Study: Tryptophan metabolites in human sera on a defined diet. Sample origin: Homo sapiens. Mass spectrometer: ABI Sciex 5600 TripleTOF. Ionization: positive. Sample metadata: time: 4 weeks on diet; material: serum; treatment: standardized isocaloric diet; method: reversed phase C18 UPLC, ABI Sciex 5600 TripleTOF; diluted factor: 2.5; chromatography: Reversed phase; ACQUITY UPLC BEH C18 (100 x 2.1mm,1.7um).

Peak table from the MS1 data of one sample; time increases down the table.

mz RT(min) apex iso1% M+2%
155.098 6.86 1.4e2 - -
116.080 6.86 1.2e2 - -
81.943 6.86 7.2e1 - -
75.049 6.86 6.4e1 - -
267.150 6.90 3.1e2 - -
195.120 6.90 1.5e2 - -
155.093 6.90 9.2e1 - -
156.081 6.90 6.9e1 - -
123.128 6.90 6.5e1 - -
132.015 6.90 6.2e1 - -
115.974 6.94 5.6e2 - -
251.212 6.94 4.8e2 - -
229.165 6.94 3.8e2 - -
392.335 6.94 2.2e2 - -
181.107 6.94 1.7e2 - -
243.911 6.94 1.4e2 - -
151.936 6.94 1.4e2 - -
128.082 6.94 1.4e2 - -
257.166 6.94 1.2e2 - -
383.341 6.94 1.2e2 - -
116.984 6.94 1.1e2 - -
138.068 6.94 9.5e1 - -
133.942 6.94 7.4e1 - -
118.948 6.94 6.9e1 - -
85.034 6.94 5.5e1 - -
199.115 6.98 3.1e2 - -
72.942 6.98 2.4e2 - -
197.099 6.98 1.4e2 - -
70.996 6.98 1.1e2 - -
91.512 6.98 8.8e1 - -
212.147 6.98 4.7e1 - -
74.942 6.98 4.4e1 - -
310.237 7.02 5.6e2 - -
213.182 7.02 4.3e2 - -
187.079 7.02 3.9e2 - -
124.098 7.02 2.7e2 - -
225.136 7.02 2.5e2 - -
413.315 7.02 2.4e2 - -
205.107 7.02 2.3e2 - -
213.134 7.02 2.2e2 - -
293.173 7.02 1.7e2 - -
241.096 7.02 1.6e2 - -
255.147 7.02 1.6e2 - -
102.962 7.02 1.4e2 - -
230.125 7.02 1.1e2 - -
135.056 7.02 1.1e2 - -
109.074 7.02 9.0e1 - -
100.939 7.02 7.4e1 - -
131.942 7.02 6.3e1 - -
258.913 7.05 1.8e2 - -
113.117 7.05 1.4e2 - -
99.052 7.05 9.5e1 - -
153.142 7.09 6.4e2 - -
217.128 7.09 5.4e2 - -
208.965 7.09 4.7e2 - -
353.357 7.09 3.6e2 - -
237.137 7.09 2.7e2 - -
225.983 7.09 2.5e2 - -
91.062 7.09 2.4e2 - -
170.134 7.09 2.3e2 - -
167.088 7.09 2.3e2 - -
167.934 7.09 1.9e2 - -
85.946 7.09 1.8e2 - -
363.121 7.09 1.7e2 - -
113.044 7.09 1.6e2 - -
131.130 7.09 1.5e2 - -
198.134 7.09 1.4e2 - -
358.242 7.09 1.4e2 - -
157.100 7.09 1.2e2 - -
101.950 7.09 1.0e2 - -
178.138 7.09 8.8e1 - -
135.938 7.09 6.8e1 - -
177.110 7.09 5.9e1 - -
101.067 7.09 4.4e1 - -
82.020 7.17 5.6e1 - -
105.042 7.21 4.3e1 - -
391.275 7.25 3.6e2 - -
133.063 7.25 3.3e2 - -
221.140 7.25 1.8e2 - -
249.138 7.25 1.7e2 - -
163.127 7.25 1.7e2 - -
97.962 7.25 1.7e2 - -
98.992 7.25 1.6e2 - -
223.117 7.25 1.3e2 - -
87.948 7.25 1.3e2 - -
243.149 7.25 1.2e2 - -
136.125 7.25 1.1e2 - -
104.080 7.25 1.0e2 - -
116.080 7.25 9.8e1 - -
195.141 7.25 9.8e1 - -
160.112 7.25 9.8e1 - -
321.167 7.25 9.4e1 - -
158.096 7.25 9.3e1 - -
112.084 7.25 9.3e1 - -
98.068 7.25 7.7e1 - -
108.054 7.25 6.6e1 - -
143.049 7.25 5.0e1 - -
317.229 7.28 1.9e2 - -
222.169 7.28 7.9e1 - -
355.277 7.32 2.9e2 - -
234.116 7.32 2.2e2 - -
369.293 7.32 1.9e2 - -
270.308 7.32 1.4e2 - -
217.883 7.32 1.3e2 - -
135.959 7.32 1.0e2 - -
215.995 7.32 1.0e2 - -
172.009 7.32 8.9e1 - -
219.163 7.32 6.9e1 - -
84.950 7.32 6.3e1 - -
271.185 7.36 7.9e2 - -
311.182 7.36 5.2e2 24 -
253.172 7.36 2.9e2 - -
269.168 7.36 2.2e2 - -
109.110 7.40 4.2e2 - -
157.101 7.44 5.6e2 - -
153.106 7.44 4.7e2 - -
107.094 7.44 3.5e2 - -
143.120 7.44 3.0e2 - -
123.092 7.44 2.3e2 - -
111.090 7.44 1.9e2 - -
141.105 7.44 9.7e1 - -
211.120 7.48 1.9e2 - -
239.264 7.48 6.0e1 - -
197.138 7.51 6.4e2 - -
271.119 7.51 4.5e2 - -
111.053 7.51 4.2e2 - -
101.068 7.51 3.6e2 - -
277.137 7.51 3.4e2 - -
289.091 7.51 2.6e2 - -
237.137 7.51 1.6e2 - -
179.125 7.51 1.5e2 - -
435.309 7.55 3.2e2 - -
225.135 7.55 3.0e2 - -
430.353 7.55 1.4e2 - -
351.346 7.55 1.4e2 - -
309.167 7.55 8.9e1 - -
303.920 7.55 8.8e1 - -
97.962 7.55 8.4e1 - -
393.343 7.55 6.8e1 - -
212.152 7.55 6.7e1 - -
207.159 7.55 5.9e1 - -
152.086 7.55 5.8e1 - -
185.110 7.55 4.7e1 - -
413.323 7.59 2.2e2 - -
235.120 7.59 1.2e2 - -
370.399 7.59 9.1e1 - -
143.095 7.59 7.3e1 - -
361.263 7.63 6.1e2 - -
259.183 7.63 5.6e2 - -
226.166 7.63 5.4e2 - -
151.126 7.63 4.5e2 - -
123.128 7.63 4.3e2 - -
391.331 7.63 3.9e2 - -
133.113 7.63 3.5e2 - -
257.165 7.63 3.5e2 - -
81.075 7.63 2.9e2 - -
85.071 7.63 2.0e2 - -
371.147 7.63 1.5e2 - -
384.345 7.63 1.5e2 - -
351.194 7.63 1.4e2 - -
465.501 7.63 1.3e2 - -
325.195 7.63 1.0e2 - -
165.144 7.63 9.9e1 - -
367.341 7.63 7.7e1 - -
141.140 7.63 6.9e1 - -
138.068 7.63 6.1e1 - -
97.073 7.63 4.7e1 - -
123.091 7.67 7.4e2 - -
124.097 7.67 4.0e2 - -
141.105 7.67 3.9e2 - -
126.971 7.67 3.1e2 - -
95.093 7.67 2.8e2 - -
105.078 7.67 2.4e2 - -
223.157 7.67 2.0e2 - -
147.129 7.67 1.9e2 - -
163.957 7.67 1.8e2 - -
221.174 7.67 1.8e2 - -
137.109 7.67 1.7e2 - -
239.260 7.67 1.7e2 - -
177.073 7.67 1.7e2 - -
98.992 7.67 1.6e2 - -
161.028 7.67 1.6e2 - -
225.281 7.67 1.5e2 - -
125.072 7.67 1.3e2 - -
84.952 7.67 1.3e2 - -
210.135 7.67 1.3e2 - -
181.950 7.67 1.0e2 - -
355.147 7.67 1.0e2 - -
203.123 7.67 8.5e1 - -
132.976 7.67 8.2e1 - -
205.145 7.67 6.8e1 - -
128.119 7.67 5.4e1 - -
195.121 7.71 7.4e2 - -
109.110 7.71 5.4e2 - -
55.011 7.71 2.7e2 - -
100.084 7.71 1.5e2 - -
313.070 7.71 6.7e1 - -
111.126 7.71 5.7e1 - -
183.097 7.74 2.6e2 - -
110.069 7.74 1.6e2 - -
110.970 7.74 1.5e2 - -
171.167 7.74 1.4e2 - -
144.079 7.74 1.3e2 - -
253.206 7.74 1.2e2 - -
200.186 7.74 1.1e2 - -
102.099 7.74 8.5e1 - -
127.087 7.74 6.7e1 - -
71.934 7.78 2.9e2 - -
205.082 7.78 1.9e2 - -
239.116 7.78 1.6e2 - -
115.951 7.78 5.8e1 - -
136.125 7.82 7.7e1 - -
121.075 7.82 5.6e1 - -
170.136 7.86 2.5e2 - -
222.171 7.86 1.9e2 - -
172.115 7.86 1.3e2 - -
74.065 7.86 7.4e1 - -
166.104 7.90 4.7e2 - -
139.124 7.90 4.5e2 - -
261.159 7.90 2.0e2 - -
120.092 7.90 1.6e2 - -
271.294 7.90 9.3e1 - -
132.015 7.90 9.2e1 - -
196.934 7.90 8.4e1 - -
178.140 7.90 6.2e1 - -
72.085 7.90 5.9e1 - -
217.883 7.94 5.9e1 - -
83.945 7.94 5.5e1 - -
143.047 7.94 5.2e1 - -
223.119 7.97 1.3e2 - -
171.080 7.97 1.2e2 - -
259.183 8.01 7.2e2 - -
229.168 8.01 2.0e2 - -
241.131 8.01 1.4e2 - -
301.179 8.01 1.3e2 - -
168.121 8.01 6.4e1 - -
124.051 8.01 5.6e1 - -
140.106 8.05 2.2e2 - -
149.074 8.05 1.9e2 - -
270.308 8.05 1.8e2 - -
111.054 8.05 1.4e2 - -
125.976 8.05 1.2e2 - -
133.942 8.05 1.1e2 - -
234.007 8.05 1.1e2 - -
98.067 8.05 8.4e1 - -
152.085 8.05 6.8e1 - -
123.111 8.05 6.7e1 - -
109.075 8.05 6.3e1 - -
81.943 8.05 5.5e1 - -
111.972 8.05 5.2e1 - -
109.110 8.09 3.5e2 - -
69.998 8.09 3.4e2 - -
270.201 8.09 3.1e2 - -
195.119 8.09 2.9e2 - -
155.122 8.09 2.7e2 - -
241.169 8.09 2.0e2 - -
97.962 8.09 1.4e2 - -
305.192 8.09 9.6e1 - -
145.063 8.09 7.5e1 - -
207.121 8.09 7.1e1 - -
179.088 8.09 6.8e1 - -
96.052 8.09 6.7e1 - -
68.998 8.09 6.5e1 - -
177.147 8.09 5.8e1 - -
267.151 8.13 6.4e2 - -
405.294 8.13 6.2e2 40 -
227.152 8.13 6.1e2 27 -
113.973 8.13 4.8e2 - -
97.972 8.13 3.9e2 - -
100.965 8.13 3.6e2 - -
220.136 8.13 3.6e2 - -
208.965 8.13 3.6e2 - -
172.151 8.13 3.6e2 - -
151.089 8.13 3.4e2 - -
369.395 8.13 3.3e2 - -
99.976 8.13 3.2e2 - -
157.099 8.13 2.8e2 - -
236.194 8.13 2.7e2 - -
159.979 8.13 2.7e2 - -
413.316 8.13 2.7e2 - -
163.127 8.13 2.6e2 - -
183.121 8.13 2.5e2 - -
142.980 8.13 2.5e2 - -
127.049 8.13 2.4e2 - -
221.137 8.13 2.3e2 - -
167.934 8.13 1.8e2 - -
175.994 8.13 1.8e2 - -
181.102 8.13 1.8e2 - -
183.098 8.13 1.7e2 - -
257.203 8.13 1.6e2 - -
116.986 8.13 1.6e2 - -
165.107 8.13 1.6e2 - -
104.018 8.13 1.6e2 - -
167.088 8.13 1.5e2 - -
158.017 8.13 1.5e2 - -
125.998 8.13 1.5e2 - -
383.337 8.13 1.4e2 - -
128.085 8.13 1.3e2 - -
182.980 8.13 1.3e2 - -
156.117 8.13 1.3e2 - -
153.104 8.13 1.2e2 - -
191.954 8.13 1.2e2 - -
85.001 8.13 1.1e2 - -
158.098 8.13 8.9e1 - -
217.881 8.13 8.8e1 - -
118.946 8.13 8.4e1 - -
79.005 8.13 6.3e1 - -
134.082 8.13 6.2e1 - -
153.141 8.17 7.3e2 - -
135.130 8.17 5.8e2 - -
181.141 8.17 3.4e2 - -
283.182 8.17 3.1e2 - -
233.105 8.17 1.8e2 - -
139.089 8.17 1.7e2 - -
313.181 8.17 1.6e2 - -
129.983 8.17 4.1e1 - -
311.181 8.20 1.9e2 - -
237.136 8.24 7.1e2 - -
197.137 8.24 6.2e2 - -
200.183 8.24 1.7e2 - -
79.059 8.24 5.0e1 - -
327.217 8.28 6.9e2 - -
281.167 8.28 2.8e2 - -
239.154 8.28 2.0e2 - -
186.002 8.28 1.2e2 - -
161.111 8.28 1.0e2 - -
314.190 8.28 9.6e1 - -
367.343 8.28 8.7e1 - -
170.111 8.28 8.0e1 - -
144.997 8.28 7.3e1 - -
144.010 8.28 5.4e1 - -
449.327 8.36 7.1e2 - -
186.976 8.36 5.5e2 - -
121.112 8.36 4.9e2 - -
256.218 8.36 4.3e2 - -
163.126 8.36 4.3e2 - -
219.198 8.36 3.9e2 - -
190.953 8.36 3.5e2 - -
205.108 8.36 3.2e2 - -
391.331 8.36 3.1e2 - -
251.153 8.36 2.8e2 - -
209.139 8.36 2.4e2 - -
325.201 8.36 2.4e2 - -
221.179 8.36 2.1e2 - -
235.159 8.36 2.0e2 - -
355.153 8.36 2.0e2 - -
129.081 8.36 2.0e2 - -
219.122 8.36 1.8e2 - -
279.192 8.36 1.8e2 - -
93.077 8.36 1.5e2 - -
158.133 8.36 1.4e2 - -
243.147 8.36 1.3e2 - -
172.994 8.36 1.3e2 - -
193.105 8.36 1.2e2 - -
275.919 8.36 1.2e2 - -
355.111 8.36 1.1e2 - -
224.096 8.36 1.1e2 - -
209.965 8.36 8.7e1 - -
115.098 8.36 8.4e1 - -
186.133 8.36 8.4e1 - -
253.208 8.36 8.3e1 - -
197.098 8.36 7.9e1 - -
158.168 8.36 7.5e1 - -
218.132 8.36 6.6e1 - -
87.951 8.36 6.3e1 - -
238.205 8.40 2.8e2 - -
69.049 8.40 1.8e2 - -
249.139 8.40 1.7e2 - -
237.176 8.40 8.1e1 - -
115.950 8.40 7.3e1 - -
218.950 8.40 6.1e1 - -
126.975 8.43 6.5e2 - -
239.115 8.43 4.3e2 - -
366.275 8.43 3.0e2 - -
117.970 8.43 3.0e2 - -
123.066 8.43 2.8e2 - -
309.261 8.43 2.5e2 - -
191.127 8.43 2.2e2 - -
91.512 8.43 2.0e2 - -
303.919 8.43 1.8e2 - -
99.957 8.43 1.6e2 - -
195.140 8.43 1.5e2 - -
144.115 8.43 1.4e2 - -
111.973 8.43 1.1e2 - -
393.345 8.43 1.0e2 - -
97.108 8.43 1.0e2 - -
95.057 8.43 1.0e2 - -
132.113 8.43 9.1e1 - -
97.962 8.47 2.5e2 - -
84.003 8.47 1.7e2 - -
61.011 8.47 1.2e2 - -
265.134 8.47 8.1e1 - -
266.204 8.47 7.1e1 - -
158.097 8.47 5.0e1 - -
225.982 8.55 6.3e1 - -
493.359 8.59 3.8e2 - -
203.074 8.59 2.9e2 - -
279.124 8.59 2.5e2 - -
141.003 8.59 2.4e2 - -
277.171 8.59 2.3e2 - -
